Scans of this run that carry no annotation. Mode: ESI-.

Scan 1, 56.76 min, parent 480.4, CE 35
# mass/charge	Relative intensity
480.5	3933
470.6	3259
463.3	4775
462.3	10000
453.5	6602
445.2	2969
444.3	3943
435.3	3274
434.3	2991
424.2	2224
421.4	3362
420.5	4021
412.8	2471
412.0	2100
393.8	2659
281.2	8828
256.4	2715
169.0	2639

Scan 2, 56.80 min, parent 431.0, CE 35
# mass/charge	Relative intensity
421.2	1499
416.8	2791
415.0	1342
413.1	8477
387.0	8413
386.3	1813
384.9	10000
363.1	1531
359.0	1290
345.4	2135
329.3	4089
321.2	1759
283.2	2629
281.1	1218
229.2	1760
185.1	2271
169.0	4792
159.2	1422

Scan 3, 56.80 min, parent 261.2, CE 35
# mass/charge	Relative intensity
243.2	10000

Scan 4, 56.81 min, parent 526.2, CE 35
# mass/charge	Relative intensity
508.7	8428
508.0	10000
507.2	4385
505.4	3994
502.3	2769
497.9	2766
490.1	2871
488.3	3054
482.5	3091
481.7	3088
480.5	4990
479.7	9463
464.1	3579
461.4	3618
433.4	2878
424.6	8325
298.0	4863
285.3	4307

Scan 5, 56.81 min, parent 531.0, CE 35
# mass/charge	Relative intensity
513.4	5981
512.7	10000
485.1	7397
484.2	2542
473.5	4917
471.4	5752
458.6	2240
443.5	1986
440.1	3733
438.2	3379
425.2	2615
422.2	2712
381.1	2810
341.4	4114
281.1	4324
269.3	3933
259.0	2673
219.0	2352

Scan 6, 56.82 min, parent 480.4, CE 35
# mass/charge	Relative intensity
463.1	7988
461.3	2107
460.1	1552
457.6	1769
450.9	1370
444.2	1725
442.3	1372
436.2	3152
434.2	10000
423.3	3528
412.4	3872
411.8	1626
408.1	4375
389.8	1787
342.9	1666
331.4	1353
301.0	1416
281.0	7700

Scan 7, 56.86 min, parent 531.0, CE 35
# mass/charge	Relative intensity
521.4	7744
513.8	3979
513.1	3806
512.3	10000
495.4	4590
485.0	5498
471.4	3430
435.6	2207
434.3	5850
411.9	4155
380.7	5088
371.2	1843
331.2	8457
303.0	2661
301.2	2493
281.2	2512
219.1	5308
168.9	1667

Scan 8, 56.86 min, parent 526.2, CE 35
# mass/charge	Relative intensity
521.9	1245
508.8	5928
507.9	5098
499.4	773
491.0	1335
490.3	1533
482.1	10000
480.1	8462
479.1	756
466.3	3823
462.7	1886
447.8	953
441.1	1058
434.5	4697
422.9	1602
384.3	1239
327.3	1318
296.2	1339

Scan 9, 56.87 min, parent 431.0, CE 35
# mass/charge	Relative intensity
421.4	2673
413.5	2134
412.7	10000
411.0	2588
403.4	1945
394.1	1301
392.2	1608
386.9	5381
385.7	5801
384.2	4626
371.3	1503
350.5	1901
349.4	1096
346.7	1144
298.2	1353
282.0	1541
279.1	1417
169.2	1797

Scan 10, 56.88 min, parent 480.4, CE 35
# mass/charge	Relative intensity
470.9	10000
446.0	4192
444.0	3760
443.3	6660
440.2	2355
435.0	5225
411.9	2130
393.2	4766
382.3	2534
376.9	2751
332.2	2426
331.1	3003
281.1	5112
259.2	4036
226.1	2554
208.3	2255
205.8	3115
169.1	7178

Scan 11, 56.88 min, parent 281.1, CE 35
# mass/charge	Relative intensity
281.1	945
265.1	10000
263.2	4104
237.0	3240
234.9	1068

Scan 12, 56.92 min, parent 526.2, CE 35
# mass/charge	Relative intensity
509.4	1946
508.2	8584
506.1	1969
498.1	3762
489.9	3223
485.5	1754
482.1	3003
481.3	3701
480.3	10000
467.4	2786
466.2	4453
463.6	2573
436.9	2051
430.3	3948
403.6	3459
396.5	1938
386.5	1282
354.5	1285

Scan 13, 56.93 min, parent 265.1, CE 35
# mass/charge	Relative intensity
263.2	2544
261.2	716
247.2	5532
245.0	1247
237.1	749
224.1	704
221.1	1290
206.5	897
205.3	578
197.7	1683
197.1	580
194.0	715
109.1	968
108.0	1376
96.9	10000

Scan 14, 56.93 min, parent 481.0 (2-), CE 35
# mass/charge	Relative intensity
471.5	4285
463.2	5703
462.5	7314
460.9	4583
458.4	5400
445.2	2971
441.0	2334
437.5	10000
436.5	3186
435.0	6787
416.4	3262
415.0	2076
412.8	7051
410.2	3010
367.4	2644
332.3	3381
281.0	6372
171.2	2046

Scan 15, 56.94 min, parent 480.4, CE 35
# mass/charge	Relative intensity
480.0	1886
463.0	4968
444.1	3652
442.0	1573
437.5	3245
436.3	4778
435.1	3252
434.5	6855
416.5	1410
408.1	2922
395.3	1923
378.9	1040
363.3	2507
331.3	10000
281.1	6899
275.4	1306
191.1	1039
169.0	5308

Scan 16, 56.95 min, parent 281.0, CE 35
# mass/charge	Relative intensity
265.0	10000
263.1	5732
253.2	422
239.1	859
237.1	4155
234.9	554

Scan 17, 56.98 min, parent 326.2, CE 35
# mass/charge	Relative intensity
326.3	3049
308.1	1199
282.9	468
239.2	628
199.2	423
197.9	956
185.1	1699
184.0	3635
183.0	10000

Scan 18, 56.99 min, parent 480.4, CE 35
# mass/charge	Relative intensity
471.1	4839
462.3	6675
456.7	8013
454.3	4104
444.1	10000
436.5	4644
435.4	4556
434.2	9116
419.2	2489
393.6	3745
389.9	2368
378.6	1927
361.2	3755
331.0	5557
283.5	2026
281.1	3188
269.2	2761
169.0	2279

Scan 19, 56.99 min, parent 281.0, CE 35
# mass/charge	Relative intensity
265.1	10000
263.2	8003
261.3	457
237.1	6562
235.1	657

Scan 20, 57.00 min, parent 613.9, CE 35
# mass/charge	Relative intensity
604.3	9102
596.3	3691
595.2	3684
593.6	2413
592.1	4548
591.2	10000
585.8	3020
571.4	5415
570.3	2059
569.3	4624
568.7	4165
567.5	4124
560.5	2739
555.2	2380
550.8	3384
546.2	2001
369.1	2664
294.8	2283

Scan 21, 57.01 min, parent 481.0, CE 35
# mass/charge	Relative intensity
463.3	3892
462.7	3206
461.7	5415
453.0	2273
441.0	2578
437.9	2217
437.3	5122
436.4	3511
434.5	10000
418.2	1879
417.4	3665
412.3	2810
403.4	2600
377.4	2747
337.3	2581
305.6	2212
281.0	5342
207.5	2708

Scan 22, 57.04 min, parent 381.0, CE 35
# mass/charge	Relative intensity
381.1	1403
363.2	7227
362.4	10000
361.2	3623
343.0	1477
337.2	3049
335.1	2520
322.3	886
319.5	1321
317.2	1842
309.1	1967
300.5	3479
292.8	1619
275.5	996
267.3	1313
251.3	1309
167.1	723
153.1	997

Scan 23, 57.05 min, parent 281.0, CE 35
# mass/charge	Relative intensity
281.3	512
265.1	10000
263.1	5947
237.2	5264
236.5	630
235.0	789

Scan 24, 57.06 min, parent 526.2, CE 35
# mass/charge	Relative intensity
525.8	1855
511.5	2446
507.9	10000
504.2	4670
490.2	3450
487.2	2651
482.6	2091
480.5	2849
479.9	7744
468.1	4192
462.1	2218
460.1	3240
457.8	2727
454.4	5132
450.3	4631
444.5	5571
410.3	2469
380.5	3259

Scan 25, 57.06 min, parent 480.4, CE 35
# mass/charge	Relative intensity
464.4	3203
462.5	5425
460.0	4404
444.0	5117
442.7	3108
441.9	2783
437.0	10000
420.9	3904
417.2	5679
396.1	3904
392.3	4358
384.1	4900
377.4	2739
373.2	3206
280.9	7583
260.1	3318
189.2	4158
169.0	4573

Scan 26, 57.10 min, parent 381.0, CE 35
# mass/charge	Relative intensity
381.0	1317
363.2	5386
362.3	10000
361.5	6587
351.4	3684
346.3	2754
344.3	1440
337.4	1385
335.4	2810
334.4	1498
321.1	1969
309.3	1342
295.1	1367
291.2	3779
249.4	1113
231.0	1595
201.0	1035
168.8	1115

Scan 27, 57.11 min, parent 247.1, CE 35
# mass/charge	Relative intensity
229.1	10000

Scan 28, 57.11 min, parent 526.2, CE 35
# mass/charge	Relative intensity
526.2	7324
509.3	1287
508.3	3022
507.6	4468
506.1	4148
490.0	1821
482.5	1815
481.7	2325
481.1	3428
480.2	10000
477.2	3613
474.6	852
458.2	2634
442.0	7705
430.1	7441
404.2	2456
390.1	1721

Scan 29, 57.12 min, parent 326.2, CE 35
# mass/charge	Relative intensity
326.3	3215
308.3	1489
283.1	866
279.8	524
263.1	618
262.3	567
261.3	492
240.2	549
198.0	678
185.1	1594
184.0	6411
183.0	10000

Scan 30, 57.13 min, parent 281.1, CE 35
# mass/charge	Relative intensity
281.1	483
265.2	10000
264.5	538
263.2	6465
237.1	5039
236.4	552
234.8	572
220.9	464
193.2	456

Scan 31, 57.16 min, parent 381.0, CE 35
# mass/charge	Relative intensity
381.1	1409
372.2	2404
366.4	889
363.3	10000
362.1	4636
361.0	1099
345.6	888
344.6	1135
337.2	1976
335.1	4729
333.9	2150
313.2	793
293.2	3860
265.1	1273
243.0	826
237.3	1008
220.1	1170
169.0	904

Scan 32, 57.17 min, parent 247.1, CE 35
# mass/charge	Relative intensity
229.2	10000

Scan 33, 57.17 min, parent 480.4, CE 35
# mass/charge	Relative intensity
462.9	4275
462.0	10000
461.2	4700
454.1	6313
449.0	5776
444.8	7104
444.2	8062
441.2	4004
436.2	8262
434.9	7900
417.5	3340
412.9	7930
411.4	3967
388.8	8516
333.9	9536
331.1	4473
281.0	7065
169.3	4407

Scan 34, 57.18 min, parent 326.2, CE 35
# mass/charge	Relative intensity
326.3	4260
309.1	953
308.4	422
262.3	1017
261.3	606
254.0	508
240.1	720
226.1	673
198.8	980
198.1	659
185.0	2238
184.1	3506
183.0	10000
170.0	791

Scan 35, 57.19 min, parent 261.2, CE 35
# mass/charge	Relative intensity
243.1	10000

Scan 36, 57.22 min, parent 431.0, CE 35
# mass/charge	Relative intensity
413.7	4033
412.9	10000
412.3	3147
411.0	5171
403.2	3994
395.1	1547
390.8	2866
388.5	1656
387.4	3049
386.5	5659
385.2	7134
373.4	2119
371.3	3896
281.0	3381
231.0	3000
227.1	1396
168.8	7930
167.0	1967

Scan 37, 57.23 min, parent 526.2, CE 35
# mass/charge	Relative intensity
515.5	844
513.2	1420
509.0	3792
508.0	10000
506.2	2341
490.8	939
490.1	8076
484.2	1405
482.5	5864
480.3	7744
466.2	1061
465.4	1218
458.3	938
452.1	3423
390.1	1466
320.3	1600
309.8	2690
306.1	1987

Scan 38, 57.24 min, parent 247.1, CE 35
# mass/charge	Relative intensity
229.2	10000

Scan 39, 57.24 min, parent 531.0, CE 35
# mass/charge	Relative intensity
512.8	5391
511.1	3069
509.0	3044
485.9	3066
485.3	10000
484.2	3418
473.3	2803
471.2	7710
447.1	3252
441.6	3704
435.2	2646
427.1	3127
419.0	2488
394.7	2876
393.1	5142
381.0	5942
281.0	9575
273.5	3630

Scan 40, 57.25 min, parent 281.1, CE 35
# mass/charge	Relative intensity
281.2	451
265.1	10000
263.3	5439
262.7	2440
238.9	564
237.0	5132
235.0	574
193.3	1454

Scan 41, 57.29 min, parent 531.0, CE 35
# mass/charge	Relative intensity
513.2	5273
512.0	3623
510.8	6152
507.7	4021
495.3	10000
486.1	4873
485.1	9966
473.2	4912
468.1	4067
463.5	5522
395.2	3652
381.2	9321
359.4	4324
345.2	3940
340.0	6416
331.0	7847
317.1	6279
204.9	7134

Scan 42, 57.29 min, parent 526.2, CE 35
# mass/charge	Relative intensity
509.1	4050
508.0	10000
506.1	5737
483.4	1299
481.4	2266
480.3	7607
479.7	4402
477.0	1392
463.3	7373
459.0	3188
457.5	1193
454.0	696
439.9	1306
412.4	1309
356.3	1224
349.2	792
339.6	4438
209.0	2323

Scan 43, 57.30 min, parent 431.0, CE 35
# mass/charge	Relative intensity
422.5	1768
413.2	6270
412.0	8677
408.7	1654
387.1	10000
386.3	3665
385.4	9966
368.1	1943
355.6	1779
354.3	2715
351.6	2781
343.4	2074
329.2	2139
328.3	1482
287.1	1885
281.3	2808
257.5	2483
169.0	1941

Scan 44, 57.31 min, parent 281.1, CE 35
# mass/charge	Relative intensity
281.0	664
265.2	10000
263.1	7246
239.3	602
237.1	4724
235.2	454

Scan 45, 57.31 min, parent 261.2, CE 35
# mass/charge	Relative intensity
243.1	10000

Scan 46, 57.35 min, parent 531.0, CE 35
# mass/charge	Relative intensity
520.8	3650
512.9	5566
511.9	4067
511.1	4177
497.5	2708
491.0	3430
487.8	2896
487.0	6465
485.3	9243
483.9	10000
438.1	6016
422.9	2573
417.1	4402
381.1	6196
373.1	2791
331.1	9678
281.1	5449
231.0	3264

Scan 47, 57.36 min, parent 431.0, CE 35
# mass/charge	Relative intensity
415.5	2429
413.3	10000
412.3	6553
404.6	2125
397.1	1792
391.3	2666
386.4	4319
385.2	7876
382.2	2815
369.1	1836
357.1	3438
345.2	2349
341.2	2236
299.2	6279
281.2	5679
259.2	1953
185.0	2175
169.0	2286

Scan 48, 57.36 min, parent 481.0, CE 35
# mass/charge	Relative intensity
463.4	3899
462.8	7183
450.5	3943
441.2	5278
436.5	5518
435.1	10000
434.2	5522
421.2	6128
418.1	5425
408.3	3481
402.7	3748
401.1	4260
397.2	6226
392.1	5234
331.1	6313
281.0	9062
244.9	3481
231.2	4690

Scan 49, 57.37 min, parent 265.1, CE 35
# mass/charge	Relative intensity
247.9	813
247.2	909
237.0	541
234.3	564
221.0	2717
219.1	759
165.7	405
97.0	10000

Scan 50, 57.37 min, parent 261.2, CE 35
# mass/charge	Relative intensity
243.2	10000

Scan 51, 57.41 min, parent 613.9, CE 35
# mass/charge	Relative intensity
596.0	10000
593.3	1150
569.9	4353
569.2	860
567.7	5229
552.3	4426
534.4	682
533.3	1604
526.6	1654
525.4	2015
518.2	1543
493.9	802
470.2	1440
466.3	2605
447.3	1068
442.0	980
425.4	745
399.4	744

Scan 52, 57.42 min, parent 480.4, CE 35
# mass/charge	Relative intensity
465.3	2217
463.4	1888
462.2	5259
454.5	4360
446.2	1669
440.2	3289
437.0	1683
435.2	4031
434.1	10000
422.0	2325
421.0	2163
414.4	2134
344.0	1970
331.0	2463
315.2	2157
287.4	1636
281.0	2898
219.2	3081

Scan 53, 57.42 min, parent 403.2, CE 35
# mass/charge	Relative intensity
393.5	1761
385.2	8457
384.4	1654
359.1	2484
357.1	10000
355.3	1942
336.9	941
331.1	853
329.3	962
317.1	1389
315.3	2488
307.0	1743
261.1	1836
247.0	1293
230.5	1146
173.1	1355
167.0	901
159.0	1005

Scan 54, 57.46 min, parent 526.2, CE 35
# mass/charge	Relative intensity
517.6	4719
510.9	5347
509.0	7896
508.1	6084
507.2	8652
506.1	4639
502.5	3247
490.0	4473
481.1	1840
480.2	10000
462.7	1296
445.0	2388
441.0	2915
426.4	2015
394.3	2206
388.5	1831
382.8	1860
377.2	3538

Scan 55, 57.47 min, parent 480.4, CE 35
# mass/charge	Relative intensity
445.1	3125
444.3	9351
437.3	4780
434.3	4417
412.4	1818
411.2	6851
409.9	2510
408.3	3074
407.1	1820
382.4	2878
379.0	2325
377.0	2847
369.3	2505
349.3	2507
337.4	2190
331.0	2186
281.1	10000
241.4	1852

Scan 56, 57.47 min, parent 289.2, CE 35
# mass/charge	Relative intensity
271.2	10000

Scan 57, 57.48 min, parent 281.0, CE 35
# mass/charge	Relative intensity
281.1	1078
265.1	10000
263.1	7422
241.4	511
238.9	618
237.1	8096
235.0	1126
209.1	469
111.1	483

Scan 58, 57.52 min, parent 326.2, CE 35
# mass/charge	Relative intensity
326.4	2180
309.2	433
308.2	680
307.6	436
283.1	668
282.1	647
239.6	569
199.1	644
198.0	590
185.0	1381
184.2	4702
183.0	10000
170.1	536

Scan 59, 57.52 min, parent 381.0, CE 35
# mass/charge	Relative intensity
381.0	6353
363.2	10000
362.3	7329
361.2	1470
353.1	3896
345.2	2263
344.3	2123
338.6	2362
337.3	6348
336.2	1842
334.6	9922
313.1	4070
301.6	3901
266.2	1694
257.4	1517
238.9	1698
123.0	3513
119.1	5361

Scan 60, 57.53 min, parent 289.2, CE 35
# mass/charge	Relative intensity
271.2	10000

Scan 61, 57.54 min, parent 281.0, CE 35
# mass/charge	Relative intensity
281.2	912
265.2	10000
263.3	6543
262.6	814
237.1	4604
235.0	750

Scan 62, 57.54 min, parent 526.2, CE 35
# mass/charge	Relative intensity
526.6	1516
516.2	1027
508.6	10000
508.0	3806
493.0	1310
490.2	1028
488.0	1451
485.8	3469
483.5	1228
482.3	8960
479.6	3574
468.6	2939
454.4	2808
452.9	3147
435.8	1166
433.3	1029
427.1	1654
265.3	819

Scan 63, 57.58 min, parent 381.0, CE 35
# mass/charge	Relative intensity
381.2	2159
363.2	10000
362.4	9062
361.1	3167
346.3	1766
340.1	1168
339.2	1453
336.6	2502
335.3	1903
334.3	2209
332.7	2554
319.4	1544
318.7	2114
313.3	2551
281.0	1794
231.1	2280
179.4	2517
163.9	2083

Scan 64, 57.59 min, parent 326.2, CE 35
# mass/charge	Relative intensity
326.3	2388
307.9	460
282.0	1231
262.3	1050
261.3	1177
200.3	819
199.1	859
198.0	1342
185.0	1801
184.1	4453
182.9	10000

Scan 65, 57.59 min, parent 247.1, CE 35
# mass/charge	Relative intensity
229.1	10000

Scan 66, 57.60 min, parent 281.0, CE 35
# mass/charge	Relative intensity
281.0	955
265.0	10000
263.1	4548
262.4	601
253.0	501
237.0	4751
235.1	1267
209.3	409

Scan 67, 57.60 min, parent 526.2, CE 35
# mass/charge	Relative intensity
509.2	2610
508.5	1562
507.9	10000
506.1	7065
498.6	3936
491.1	1561
490.1	2332
482.7	2683
480.0	7153
466.2	2047
463.1	2245
457.9	2458
389.4	1647
383.3	1555
375.6	4988
370.0	1969
345.2	1810
196.9	3220

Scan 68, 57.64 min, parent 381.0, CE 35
# mass/charge	Relative intensity
380.9	1550
363.3	10000
362.2	8306
361.0	2374
348.8	692
345.3	3633
338.0	955
336.9	1304
336.1	1434
335.2	1109
314.7	1214
307.2	1857
295.3	1123
284.9	1506
241.1	1575
238.8	1025
231.3	880
214.9	730

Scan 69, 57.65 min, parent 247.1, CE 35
# mass/charge	Relative intensity
231.1	444
229.1	10000

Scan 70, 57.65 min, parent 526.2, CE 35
# mass/charge	Relative intensity
521.1	1876
511.8	5181
509.1	5742
508.2	1671
507.5	9121
506.2	9634
489.1	1862
482.6	9800
481.6	1486
480.1	10000
463.3	3145
462.0	2771
457.8	1393
440.6	2135
436.8	1393
433.1	4443
308.2	1769
304.8	3335

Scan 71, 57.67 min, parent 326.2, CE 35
# mass/charge	Relative intensity
326.4	2372
309.1	1078
308.2	767
281.9	478
268.3	493
262.3	802
200.2	591
199.1	453
198.1	1095
185.0	2164
184.1	4663
182.9	10000
170.0	537

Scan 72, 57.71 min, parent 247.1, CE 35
# mass/charge	Relative intensity
229.1	10000

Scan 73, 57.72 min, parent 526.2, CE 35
# mass/charge	Relative intensity
516.8	4617
509.3	3027
508.4	10000
505.7	2600
495.2	7471
494.1	5527
490.3	2769
480.2	6260
470.5	5708
466.5	1740
463.2	4634
458.1	5322
445.7	2610
436.3	3345
430.6	7354
395.9	3333
370.1	4404
357.0	4087

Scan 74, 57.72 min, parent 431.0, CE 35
# mass/charge	Relative intensity
430.6	4368
413.1	10000
411.1	2712
403.0	3723
395.0	4265
389.8	2979
387.2	8364
386.3	9907
385.3	7739
384.5	6504
371.4	5039
369.2	3528
360.0	2144
343.2	4749
325.2	2147
313.2	3457
281.0	7358
168.9	7017

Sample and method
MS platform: LTQ-FT (Thermo Fisher Scientific)
Sample: blank injection
Study: LC-MS analysis of parsley
Accession: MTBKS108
